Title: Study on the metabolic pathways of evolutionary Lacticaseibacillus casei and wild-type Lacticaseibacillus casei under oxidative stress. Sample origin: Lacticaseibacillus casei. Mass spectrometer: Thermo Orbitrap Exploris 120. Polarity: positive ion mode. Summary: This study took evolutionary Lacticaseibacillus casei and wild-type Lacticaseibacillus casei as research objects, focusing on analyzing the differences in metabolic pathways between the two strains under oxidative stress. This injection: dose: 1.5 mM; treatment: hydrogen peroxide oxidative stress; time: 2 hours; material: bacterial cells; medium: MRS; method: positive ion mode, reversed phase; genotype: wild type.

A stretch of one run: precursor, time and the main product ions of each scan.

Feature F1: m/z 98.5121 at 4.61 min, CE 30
70.0652|100
71.0491|37
81.0701|31

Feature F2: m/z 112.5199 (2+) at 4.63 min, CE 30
79.9967|51
80.9955|8
84.9945|12
89.0020|53
91.5047|100
92.0061|11
92.5034|16
100.5099|87
101.0111|11
101.5087|14
112.5189|9
117.9595|15
135.9700|12
140.9756|10

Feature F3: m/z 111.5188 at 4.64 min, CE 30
42.0339|27
69.9936|10
70.9917|4
78.9990|100
79.9967|42
83.9968|28
84.9943|11
88.0043|83
89.0019|29
91.0091|10
93.0020|4
98.0000|8
98.9974|4
100.0140|8

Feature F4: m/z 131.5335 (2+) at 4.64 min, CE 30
78.9989|16
86.0964|52
88.0042|20
90.5069|100
91.0089|6
91.5046|12
99.5121|94
100.0140|6
100.5098|11
111.0201|98
111.5218|10
112.0178|11
131.5334|8
138.9800|5

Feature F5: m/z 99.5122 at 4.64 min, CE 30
58.0289|55
59.9476|31
69.0334|100
72.0443|55
82.9706|40
83.0858|55

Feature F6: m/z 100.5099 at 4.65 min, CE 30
59.0604|100
60.0444|14

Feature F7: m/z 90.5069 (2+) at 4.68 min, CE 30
44.0495|100
45.8188|4
46.1119|4
52.3105|4
59.1127|4
61.4934|3
72.0809|6
81.1170|4
86.2590|4
88.0239|3

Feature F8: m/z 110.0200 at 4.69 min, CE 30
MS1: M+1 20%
42.0338|27
68.9934|6
69.9936|6
77.9987|63
78.9989|56
83.9967|6
87.0040|42
88.0042|100
89.0083|21
90.0084|6
97.0095|7
98.0135|12
99.0139|3
110.0200|53

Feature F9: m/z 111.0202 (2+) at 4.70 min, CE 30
69.9937|7
78.9990|48
79.9967|5
83.9968|14
88.0042|36
90.5069|100
91.0092|6
91.5046|9
99.5122|80
100.5099|8
111.0202|52
115.9640|14
133.9747|8
138.9801|9

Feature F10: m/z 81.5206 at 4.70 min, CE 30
42.0338|22
54.0339|100

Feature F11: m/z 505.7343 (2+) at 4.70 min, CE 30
129.0544|70
147.0665|14
248.9909|16
571.3351|13
575.3256|17
627.3130|16
629.3364|100
630.3419|33
631.3275|12
645.3267|19
647.3417|37
670.3619|19
691.3360|91
692.3406|31

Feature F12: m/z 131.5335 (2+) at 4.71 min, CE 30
78.9990|15
86.0965|42
88.0043|19
90.5070|100
91.0089|6
91.5047|12
99.5122|91
100.0141|5
100.5099|10
111.0202|95
111.5219|9
112.0179|11
115.9641|5
131.5335|7

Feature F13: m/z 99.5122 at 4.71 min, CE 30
55.9030|40
58.0289|77
69.0335|100
71.0496|43
86.8756|36

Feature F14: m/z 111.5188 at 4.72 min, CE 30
42.0338|25
69.9937|14
78.9989|100
79.9967|41
83.9967|28
84.9944|12
88.0042|73
89.0019|24
91.0088|13
93.0017|6
97.0095|3
97.9998|8
98.9974|4
100.0142|9

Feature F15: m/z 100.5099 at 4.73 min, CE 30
59.0604|100
60.0444|11

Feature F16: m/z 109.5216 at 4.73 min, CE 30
42.0339|18
68.9934|10
77.0011|5
77.9988|100
81.0698|1
82.9965|4
85.0068|1
86.0063|4
87.0040|69
89.0083|39
90.0088|3
96.0095|1
98.0136|21
99.0137|1

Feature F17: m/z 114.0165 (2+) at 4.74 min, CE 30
68.0494|17
81.9953|38
86.0602|16
90.0008|13
90.5021|13
91.0006|57
92.5035|12
93.0048|22
93.5033|88
96.0444|10
102.0106|23
102.5085|100
114.0166|93
121.9567|10

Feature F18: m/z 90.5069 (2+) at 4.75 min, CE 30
44.0495|100
51.3681|4
80.7018|5
95.8270|4
114.7311|5

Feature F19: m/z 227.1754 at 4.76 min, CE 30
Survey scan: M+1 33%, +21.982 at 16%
69.0702|2
83.0854|4
86.0599|3
86.0965|10
95.0855|2
100.1121|100
109.1012|3
114.9810|2
151.1483|2
175.1484|2
209.1649|30
227.1754|37

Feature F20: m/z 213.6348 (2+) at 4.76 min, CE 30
57.0699|16
62.1493|3
71.0854|5
83.0853|3
118.0863|18
156.1382|5
172.6083|100
173.1105|15
181.6141|5
193.1216|55
193.6230|15
213.6348|16
270.0998|6
284.1155|9

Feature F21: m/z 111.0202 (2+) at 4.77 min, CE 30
69.9937|7
78.9990|52
83.9968|14
88.0043|34
90.5070|100
91.0089|7
91.5046|7
99.5122|71
100.0141|5
100.5099|6
111.0202|49
115.9642|15
133.9745|8
138.9801|10

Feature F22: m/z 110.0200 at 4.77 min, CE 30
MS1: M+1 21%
42.0338|24
68.9934|7
69.9936|7
77.9987|59
78.9990|57
83.9969|6
87.0040|39
88.0042|100
89.0083|24
90.0082|6
97.0095|8
98.0136|10
99.0137|3
110.0200|51

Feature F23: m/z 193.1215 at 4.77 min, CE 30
57.0700|97
81.0700|39
93.0697|33
95.0858|45
118.0864|92
125.9642|41
128.9636|42
133.1014|61
147.1161|45
151.9798|76
169.9911|36
175.1484|100
178.9900|44
193.1216|67

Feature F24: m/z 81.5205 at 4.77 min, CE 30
52.9422|20
54.0339|100

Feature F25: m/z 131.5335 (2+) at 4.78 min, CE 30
78.9990|15
86.0964|37
88.0042|18
90.5069|100
91.0089|6
91.5046|12
99.5122|88
100.0141|5
100.5098|10
111.0202|99
111.5219|8
112.0178|11
115.9641|5
131.5334|8

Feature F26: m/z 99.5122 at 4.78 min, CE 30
58.0289|100
69.0335|79
72.0450|44
83.0858|47
85.0035|49

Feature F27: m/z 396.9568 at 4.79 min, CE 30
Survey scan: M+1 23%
54.9145|1
57.0702|1
130.0459|1
161.1322|1
278.9169|1
298.2710|2
300.2666|1
368.9653|1
396.9570|100

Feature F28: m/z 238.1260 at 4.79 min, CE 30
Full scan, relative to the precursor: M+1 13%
238.1260|100

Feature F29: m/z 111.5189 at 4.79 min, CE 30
42.0338|31
69.9936|11
78.9990|100
79.9967|44
83.9968|29
84.9944|11
88.0042|84
89.0019|30
91.0090|11
93.0019|5
97.0096|3
97.9998|12
98.9977|4
100.0142|9

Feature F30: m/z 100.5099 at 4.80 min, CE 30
59.0604|100
60.0444|15

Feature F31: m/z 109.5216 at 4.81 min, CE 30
42.0338|20
67.0541|2
68.9934|10
77.0012|6
77.9987|100
82.9966|4
85.0066|2
86.0063|3
87.0040|76
89.0083|41
90.0084|4
96.0092|2
98.0136|23
99.0134|3

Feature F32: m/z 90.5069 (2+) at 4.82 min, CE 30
42.0508|4
44.0495|100
49.5854|4

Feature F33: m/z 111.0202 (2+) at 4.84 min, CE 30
69.9937|6
78.9990|47
79.9966|4
83.9967|15
88.0042|28
90.5069|100
91.0089|6
91.5046|9
99.5122|69
100.5100|6
111.0202|52
115.9641|13
133.9746|7
138.9801|7

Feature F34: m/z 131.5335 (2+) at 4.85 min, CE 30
78.9990|16
86.0964|35
88.0042|17
90.5069|100
91.0089|6
91.5046|13
99.5122|90
100.0140|5
100.5099|11
111.0202|98
111.5219|8
112.0179|11
115.9641|4
131.5335|8

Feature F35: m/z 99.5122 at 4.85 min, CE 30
58.0291|100
69.0335|87
72.0443|57
79.0051|42
82.0651|51
87.9390|41

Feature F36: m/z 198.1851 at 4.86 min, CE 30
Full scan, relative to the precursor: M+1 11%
198.1356|1
198.1852|100
198.2336|1

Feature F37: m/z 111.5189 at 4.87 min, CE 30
42.0339|23
69.9937|11
70.9917|4
78.9990|100
79.9967|37
83.9968|30
84.9945|14
88.0043|62
89.0019|25
91.0092|9
93.0021|5
98.0000|9
98.9979|3
100.0140|7

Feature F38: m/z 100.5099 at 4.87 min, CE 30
59.0604|100
60.0444|14

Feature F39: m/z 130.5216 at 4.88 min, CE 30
42.0338|4
69.9936|1
74.0237|1
78.9989|5
84.0443|9
84.0807|2
85.0395|2
88.0042|11
108.0227|11
111.0201|100
115.9641|2
126.9720|3

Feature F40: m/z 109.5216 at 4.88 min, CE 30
42.0338|19
68.9934|11
77.0010|7
77.9987|100
82.9966|5
86.0063|4
87.0040|74
89.0083|45
90.0083|4
96.0091|1
98.0136|20
99.0140|3

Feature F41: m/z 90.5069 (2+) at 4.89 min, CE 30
42.9511|4
44.0495|100
49.5408|4
55.5759|3
55.8117|4
62.1725|5
67.2728|4
69.5017|4
87.4134|4
127.2064|5

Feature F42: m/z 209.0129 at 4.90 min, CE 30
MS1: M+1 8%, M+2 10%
46.9660|8
85.1005|9
100.1121|16
109.1004|11
117.9595|100
126.9599|11
150.0660|25
158.9863|24
167.9868|26

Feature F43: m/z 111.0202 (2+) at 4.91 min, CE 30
69.9935|5
78.9990|48
83.9967|16
88.0042|31
90.5069|100
91.0089|7
91.5047|10
99.5122|67
100.0140|6
100.5098|5
111.0202|53
115.9641|14
133.9747|8
138.9801|8

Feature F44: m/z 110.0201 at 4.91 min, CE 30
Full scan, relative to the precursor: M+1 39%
42.0338|29
68.9934|6
69.9936|7
77.9987|66
78.9989|59
83.9967|6
87.0040|43
88.0042|100
89.0083|23
90.0083|6
97.0094|7
98.0135|12
99.0135|3
110.0200|65

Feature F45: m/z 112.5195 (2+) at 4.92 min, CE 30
79.9967|51
80.9953|6
84.9945|11
89.0020|40
91.5047|100
92.0055|10
92.5034|15
100.5099|72
101.0111|8
101.5086|9
112.5192|8
117.9595|14
135.9699|8
140.9755|9

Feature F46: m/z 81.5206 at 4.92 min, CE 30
40.0184|20
54.0339|100

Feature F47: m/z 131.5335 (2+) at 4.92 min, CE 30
78.9989|15
86.0964|33
88.0042|19
90.5069|100
91.0089|6
91.5046|11
99.5121|83
100.0140|5
100.5098|10
111.0201|99
111.5218|8
112.0178|12
131.5334|8
138.9800|4

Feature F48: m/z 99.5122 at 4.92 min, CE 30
58.0291|50
69.0334|100

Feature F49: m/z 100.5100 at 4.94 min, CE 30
59.0604|100
60.0444|14

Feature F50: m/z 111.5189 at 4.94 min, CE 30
42.0338|25
69.9936|11
70.9911|5
78.9989|100
79.9966|36
83.9967|27
84.9944|11
88.0042|65
89.0020|28
91.0088|10
93.0020|4
97.0095|3
97.9998|11
100.0142|9

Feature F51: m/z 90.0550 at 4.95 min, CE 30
44.0495|100
90.0550|52

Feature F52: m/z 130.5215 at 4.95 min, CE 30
42.0338|4
69.9935|2
74.0237|1
78.9989|6
84.0443|9
84.0807|2
85.0395|2
88.0041|12
108.0227|9
111.0200|100
115.9640|2
126.9719|3

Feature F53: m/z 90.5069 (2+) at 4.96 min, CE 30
43.8729|4
44.0495|100
71.1846|5
75.6802|5
81.9289|5
88.0043|6
100.4096|4
106.7073|4

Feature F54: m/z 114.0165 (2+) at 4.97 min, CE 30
68.0493|20
81.9953|34
86.0601|13
90.0006|10
91.0005|61
92.5037|13
93.0046|23
93.5032|87
101.5085|12
102.0102|24
102.5084|93
114.0165|100
121.9568|10
134.5299|10

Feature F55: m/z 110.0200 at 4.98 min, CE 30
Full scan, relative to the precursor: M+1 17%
42.0338|25
68.9934|7
69.9936|7
77.9987|58
78.9989|52
83.9967|5
87.0040|38
88.0042|100
89.0082|28
90.0082|8
97.0095|9
98.0136|12
99.0140|3
110.0199|93

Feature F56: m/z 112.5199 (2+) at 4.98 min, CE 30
79.9966|45
80.9954|7
84.9944|12
89.0019|38
91.5046|100
92.0059|10
92.5034|15
100.5099|75
101.0110|6
101.5087|11
112.5193|9
117.9593|14
135.9700|9
140.9756|9

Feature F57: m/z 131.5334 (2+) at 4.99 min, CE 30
78.9989|14
86.0964|29
88.0042|16
90.5068|95
91.0089|6
91.5046|11
99.5121|79
100.0140|5
100.5098|9
111.0201|100
111.5218|8
112.0177|11
131.5334|9
138.9799|4

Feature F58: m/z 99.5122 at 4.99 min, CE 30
58.0290|100
69.0335|53
82.0655|45

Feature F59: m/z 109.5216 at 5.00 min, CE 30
42.0338|18
68.9933|10
77.0011|7
77.9987|100
82.9965|5
85.0067|2
86.0064|4
87.0040|66
88.0047|1
89.0082|45
90.0079|4
96.0090|1
98.0135|25
99.0136|2

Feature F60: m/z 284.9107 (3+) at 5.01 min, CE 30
95.0855|4
109.1013|4
116.9720|17
139.9877|13
215.8894|20
217.9045|5
220.8681|11
233.8998|56
238.8789|12
243.8842|89
256.9161|55
261.8948|72
284.9108|100
325.9380|11

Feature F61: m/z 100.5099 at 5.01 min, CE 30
59.0604|100
60.0444|16

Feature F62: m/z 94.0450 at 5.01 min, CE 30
54.0339|15
62.0239|38
71.0291|73
94.0452|100

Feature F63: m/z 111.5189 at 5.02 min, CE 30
42.0338|29
69.9936|11
78.9990|100
79.9967|38
83.9968|29
84.9945|11
88.0043|66
89.0019|26
91.0090|12
93.0017|5
93.9998|3
98.0000|11
98.9972|3
100.0140|10

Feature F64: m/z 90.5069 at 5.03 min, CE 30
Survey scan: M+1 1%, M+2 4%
44.0495|100
52.9202|4
77.9639|4
88.9948|4

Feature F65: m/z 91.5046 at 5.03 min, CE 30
45.0529|100
76.8397|74
89.0026|90

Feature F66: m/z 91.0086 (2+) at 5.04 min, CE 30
44.4932|90
45.0526|91
60.1402|76
60.3613|90
60.8455|72
61.4637|82
62.6998|94
77.6129|94
80.2912|100
80.3227|84
101.5834|88
133.0107|77

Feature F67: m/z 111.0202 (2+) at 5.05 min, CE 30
69.9936|5
78.9989|43
83.9967|13
88.0042|25
90.5069|100
91.0089|5
91.5045|7
99.5122|63
100.5097|5
111.0201|51
115.9640|14
131.5333|5
133.9745|7
138.9800|7

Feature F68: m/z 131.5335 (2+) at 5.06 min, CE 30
78.9990|16
86.0964|30
88.0042|15
90.5069|100
91.0088|6
91.5046|12
99.5122|81
100.0141|5
100.5098|9
111.0202|96
111.5219|9
112.0178|11
115.9640|5
131.5334|8

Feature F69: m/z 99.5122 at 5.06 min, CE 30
50.9932|36
58.0291|100
69.0334|100
72.0442|42
78.8698|40
82.0281|43
82.0652|55

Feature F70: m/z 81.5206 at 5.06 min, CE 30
40.0181|23
54.0338|100
76.9700|14
77.9032|12

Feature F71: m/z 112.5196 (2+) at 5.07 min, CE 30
70.9913|6
79.9967|49
84.9945|11
89.0019|36
91.5046|100
92.0054|10
92.5033|15
100.5099|70
101.0109|8
101.5086|10
112.5191|8
117.9595|12
135.9700|8
140.9755|8

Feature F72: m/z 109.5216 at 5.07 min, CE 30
42.0338|19
65.9924|1
67.9960|2
68.9934|11
77.0012|5
77.9987|100
82.9964|5
85.0065|1
86.0064|3
87.0040|64
89.0083|52
90.0086|4
98.0136|22
99.0129|2

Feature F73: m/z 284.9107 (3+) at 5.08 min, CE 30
95.0857|5
109.1012|4
116.9719|16
139.9878|16
215.8894|26
217.9048|4
220.8684|10
233.8998|59
238.8789|14
243.8841|90
256.9160|57
261.8947|73
284.9108|100
325.9374|10

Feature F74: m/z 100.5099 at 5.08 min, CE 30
59.0604|100
60.0444|14

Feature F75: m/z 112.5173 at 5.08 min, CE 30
42.0338|22
70.9913|11
79.9967|100
80.9954|15
84.9945|24
85.9934|3
89.0019|69
90.0007|9
92.0057|18
93.9998|6
98.0074|4
98.9980|7
99.0052|2
101.0109|11

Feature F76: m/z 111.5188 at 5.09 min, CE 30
42.0338|26
69.9935|12
78.9990|100
79.9967|34
83.9967|35
84.9945|13
88.0042|69
89.0020|23
91.0090|10
93.0024|6
97.0096|3
97.9999|11
98.9976|5
100.0139|9

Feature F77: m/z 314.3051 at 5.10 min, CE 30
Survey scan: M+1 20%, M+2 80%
57.0335|2
57.0700|8
58.0731|3
71.0856|8
85.1012|7
86.0599|17
95.0856|3
96.0889|3
100.0756|20
104.0708|4
118.0864|3
296.2946|100
297.2964|3
314.3075|57

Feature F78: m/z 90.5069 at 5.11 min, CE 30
44.0495|100
48.9314|5

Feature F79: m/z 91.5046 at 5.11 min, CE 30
46.2772|81
50.4177|72
62.4823|98
69.6157|80
91.5043|100

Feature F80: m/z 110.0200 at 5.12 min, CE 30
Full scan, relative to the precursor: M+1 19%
42.0338|27
68.9934|8
69.9936|7
77.9987|61
78.9989|50
83.9968|5
87.0040|39
88.0042|97
89.0083|36
90.0083|8
97.0095|8
98.0136|14
99.0137|4
110.0200|100

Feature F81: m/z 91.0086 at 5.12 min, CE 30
44.0494|100
58.8693|49
64.9597|58

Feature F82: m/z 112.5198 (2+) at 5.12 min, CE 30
79.9967|45
80.9954|8
84.9944|12
89.0019|37
91.5046|100
92.0055|9
92.5033|15
100.5099|73
101.0111|8
101.5086|11
112.5189|10
117.9595|16
135.9701|8
140.9755|8

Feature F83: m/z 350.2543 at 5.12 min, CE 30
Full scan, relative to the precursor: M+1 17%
56.0496|6
87.0629|2
115.0937|17
117.0723|3
133.1043|20
135.0836|7
143.0886|21
144.0838|2
144.1207|3
156.1202|26
171.1199|100
218.1568|5
317.7197|2
350.2511|3

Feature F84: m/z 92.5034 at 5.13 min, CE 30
40.7271|95
44.1789|100

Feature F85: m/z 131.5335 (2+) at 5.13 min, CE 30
78.9989|16
86.0964|26
88.0042|16
90.5069|100
91.0089|6
91.5046|11
99.5122|78
100.0141|5
100.5098|9
111.0202|95
111.5218|8
112.0178|11
131.5335|8
138.9801|4

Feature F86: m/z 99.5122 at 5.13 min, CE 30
45.0549|44
58.0288|43
69.0334|100
72.0443|56
82.0648|46

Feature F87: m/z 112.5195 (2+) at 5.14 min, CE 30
79.9967|43
84.9945|12
89.0020|37
91.5046|100
92.0058|11
92.5034|14
100.5099|74
101.0113|9
101.5086|10
112.5190|7
117.9595|13
132.5312|7
135.9699|8
140.9756|10

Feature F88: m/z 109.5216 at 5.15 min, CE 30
42.0338|18
56.9874|1
68.9934|9
77.0011|7
77.9987|100
82.9965|5
86.0064|4
87.0040|66
88.0047|2
89.0083|54
90.0084|4
98.0136|24
99.0134|2

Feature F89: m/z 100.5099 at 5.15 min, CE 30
59.0604|100
60.0444|13

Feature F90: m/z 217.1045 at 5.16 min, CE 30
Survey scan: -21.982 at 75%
126.3217|2
126.8019|2
130.8770|2
198.2021|2
217.1046|100

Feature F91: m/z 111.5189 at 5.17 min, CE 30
42.0338|29
69.9937|8
70.9917|4
78.9990|100
79.9966|37
83.9968|33
84.9944|14
88.0042|65
89.0019|24
91.0090|10
93.0020|5
97.0095|4
97.9998|9
100.0140|10
